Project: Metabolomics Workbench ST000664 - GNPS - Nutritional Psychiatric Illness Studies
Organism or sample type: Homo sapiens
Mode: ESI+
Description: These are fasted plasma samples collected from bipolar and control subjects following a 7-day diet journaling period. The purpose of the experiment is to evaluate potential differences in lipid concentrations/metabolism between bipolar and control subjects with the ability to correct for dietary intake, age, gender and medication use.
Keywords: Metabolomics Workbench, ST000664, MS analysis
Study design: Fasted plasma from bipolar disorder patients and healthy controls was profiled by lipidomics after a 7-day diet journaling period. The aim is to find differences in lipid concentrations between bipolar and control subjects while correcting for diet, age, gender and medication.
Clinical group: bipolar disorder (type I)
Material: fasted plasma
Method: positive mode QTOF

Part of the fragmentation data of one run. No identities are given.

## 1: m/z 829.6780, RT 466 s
184.0730:19% / 300.2896:1% / 648.6208:1% / 649.6218:4% / 666.6342:1% / 667.6395:8% /
769.5331:3% / 770.6108:1% / 771.6110:10% / 811.6463:1% / 811.6812:1% / 821.6414:1% /
822.6533:2% / 823.6669:1% / 829.6707:100%

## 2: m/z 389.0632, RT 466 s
116.9679:29% / 195.0360:100% / 371.0542:22% / 389.0642:5%

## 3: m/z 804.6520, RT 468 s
184.0726:44% / 185.0751:4% / 322.3459:4% / 335.3275:4% / 385.2723:100% / 420.3225:52% /
663.5627:28% / 746.6014:92% / 787.6589:17% / 795.6233:6% / 799.6528:7% / 799.6841:6% /
802.0227:5%

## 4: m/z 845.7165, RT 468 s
184.0735:21% / 787.6621:100% / 845.7156:14%

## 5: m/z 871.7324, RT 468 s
184.0730:19% / 813.6770:100% / 871.7312:12%

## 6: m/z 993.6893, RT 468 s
184.0724:15% / 799.6583:100% / 813.6862:5% / 933.6321:11% / 993.6797:33%

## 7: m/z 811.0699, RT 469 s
184.0738:42% / 626.5790:16% / 627.5808:61% / 628.5824:9% / 652.6014:4% / 750.5651:15% /
750.5998:5% / 751.5718:100% / 752.5865:7%

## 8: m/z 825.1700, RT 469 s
184.0730:78% / 652.5950:15% / 653.6000:11% / 766.5347:4% / 776.5832:28% / 777.5975:22% /
813.6781:100% / 814.6813:80% / 820.1379:5% / 825.1645:27%

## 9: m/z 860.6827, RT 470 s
184.0743:10% / 801.6642:4% / 802.6274:100% / 830.6412:6% / 860.6945:6%

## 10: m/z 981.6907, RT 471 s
184.0730:14% / 787.6623:100% / 981.6871:21%

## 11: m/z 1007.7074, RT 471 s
184.0733:13% / 813.6794:100% / 1007.7034:20%

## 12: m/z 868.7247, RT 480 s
184.0740:12% / 810.5937:100% / 868.7269:13%

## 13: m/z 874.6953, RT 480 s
184.0735:29% / 816.6484:100%

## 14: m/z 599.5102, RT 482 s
59.0629:18% / 195.0432:2% / 313.2830:1% / 342.3018:5% / 564.5008:10% / 564.5175:1% /
599.5107:100%

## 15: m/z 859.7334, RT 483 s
184.0727:19% / 801.6750:100% / 859.7218:14%

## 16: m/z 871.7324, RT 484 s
184.0723:18% / 813.6778:100% / 871.7328:12%

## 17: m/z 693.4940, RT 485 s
295.1946:10% / 321.2125:28% / 339.2209:3% / 377.2374:9% / 395.2478:4% / 576.5638:6% /
591.4613:2% / 633.4707:56% / 693.5016:100%

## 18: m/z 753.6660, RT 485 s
59.0638:7% / 295.2039:2% / 321.2060:6% / 377.2503:2% / 591.4826:1% / 612.5305:1% /
633.4764:11% / 634.4841:1% / 691.2427:1% / 693.4949:23% / 694.4636:1% / 694.4991:3% /
694.5175:1% / 724.0737:1% / 744.9584:1% / 753.6614:100%

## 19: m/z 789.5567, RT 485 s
184.0735:100% / 185.0761:13% / 186.0771:4% / 195.0356:47% / 789.5671:12%

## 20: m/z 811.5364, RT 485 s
184.0729:75% / 185.0756:6% / 217.0175:28% / 262.2538:12% / 263.2565:8% / 613.6121:10% /
617.5047:69% / 628.5837:6% / 630.6116:7% / 631.6165:38% / 649.6250:5% / 752.5897:21% /
793.6689:100% / 811.5356:42%

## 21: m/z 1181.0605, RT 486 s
313.2727:27% / 339.2884:24% / 551.5007:79% / 569.5085:5% / 577.5170:86% / 586.5365:21% /
595.5282:17% / 612.5532:100% / 1181.0547:20%

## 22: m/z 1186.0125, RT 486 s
591.4960:41% / 617.5077:100% / 1186.0095:34%

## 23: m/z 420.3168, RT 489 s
104.1074:2% / 118.9208:1% / 149.0258:1% / 162.9447:17% / 180.9525:3% / 184.0743:2% /
222.0208:3% / 240.0343:2% / 264.2674:9% / 313.0029:1% / 314.9922:1% / 325.0417:4% /
367.3375:3% / 385.3126:2% / 406.3466:2% / 411.3128:24% / 420.3181:100%

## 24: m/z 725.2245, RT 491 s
59.0635:15% / 427.0114:6% / 555.0424:1% / 577.4976:1% / 603.0189:3% / 603.0372:2% /
621.0441:11% / 643.5231:4% / 665.0109:2% / 725.2241:100%

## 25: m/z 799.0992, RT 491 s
184.0730:5% / 217.0186:6% / 264.2682:36% / 282.2779:4% / 411.0452:13% / 600.6038:15% /
618.6143:52% / 619.6173:7% / 636.6238:7% / 780.6663:100% / 781.6673:21%

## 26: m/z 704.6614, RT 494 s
59.0628:12% / 184.0733:6% / 185.0758:1% / 262.2539:1% / 264.2691:1% / 628.5997:4% /
646.6077:1% / 702.3904:1% / 704.6622:100%

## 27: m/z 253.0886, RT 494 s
59.0634:44% / 116.9685:70% / 134.9788:6% / 195.0365:100% / 253.0897:10%

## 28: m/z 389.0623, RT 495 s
116.9685:28% / 195.0359:100% / 371.0523:22% / 389.0630:7%

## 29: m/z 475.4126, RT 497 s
107.0485:43% / 147.0796:6% / 149.0598:85% / 163.1100:27% / 167.0723:52% / 195.0284:8% /
195.0402:5% / 205.1200:10% / 363.1792:5% / 419.3551:100% / 427.3352:8% / 475.4065:57%

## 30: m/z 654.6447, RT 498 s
59.0630:16% / 262.2671:2% / 311.2893:1% / 339.2851:3% / 418.9516:2% / 636.6236:6% /
636.6414:2% / 654.6459:100%

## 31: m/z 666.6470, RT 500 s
59.0628:11% / 264.2665:1% / 280.2640:1% / 282.2815:1% / 300.2856:1% / 311.2907:2% /
318.2970:1% / 337.2734:2% / 369.3406:3% / 590.5804:3% / 608.5926:1% / 630.6112:3% /
631.5627:5% / 648.6246:14% / 649.5709:1% / 666.6415:100%

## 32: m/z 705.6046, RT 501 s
59.0628:24% / 125.0000:8% / 184.0727:100% / 185.0737:34% / 186.0750:54% / 333.2828:34% /
334.2881:13% / 337.2645:9% / 337.2757:28% / 338.2724:21% / 511.5074:16% / 670.5339:72% /
688.5470:37% / 688.5823:12%

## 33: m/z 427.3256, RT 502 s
86.0988:1% / 104.1075:2% / 118.9201:2% / 136.9282:1% / 162.9460:12% / 180.9538:2% /
184.0737:3% / 222.0188:4% / 232.9889:1% / 240.0322:3% / 264.2687:10% / 295.2088:3% /
308.2143:3% / 376.3978:1% / 397.7945:1% / 406.3365:1% / 412.3182:1% / 418.3213:24% /
418.8156:1% / 418.8292:1% / 427.3264:100%

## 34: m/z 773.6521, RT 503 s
184.0726:13% / 264.2690:3% / 392.3879:2% / 614.6184:14% / 632.6305:50% / 755.6347:6% /
773.6452:100%

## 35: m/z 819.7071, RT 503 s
184.0730:15% / 185.0763:5% / 186.0772:5% / 187.0806:1% / 760.5799:2% / 761.5811:22% /
764.5926:2% / 778.6002:1% / 801.6793:6% / 815.6949:5% / 817.0685:1% / 819.7053:100%

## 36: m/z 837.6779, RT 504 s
654.6111:13% / 778.6035:25% / 837.6754:100%

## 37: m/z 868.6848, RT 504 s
184.0730:22% / 654.6154:6% / 778.6007:7% / 810.5941:100% / 837.6696:4%

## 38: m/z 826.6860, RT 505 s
184.0730:35% / 654.6149:15% / 768.5830:5% / 778.6042:27% / 815.6934:100%

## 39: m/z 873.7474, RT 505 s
184.0738:17% / 815.6955:100% / 873.7477:12%

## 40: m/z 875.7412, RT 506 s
184.0733:16% / 816.7006:12% / 817.7029:100%
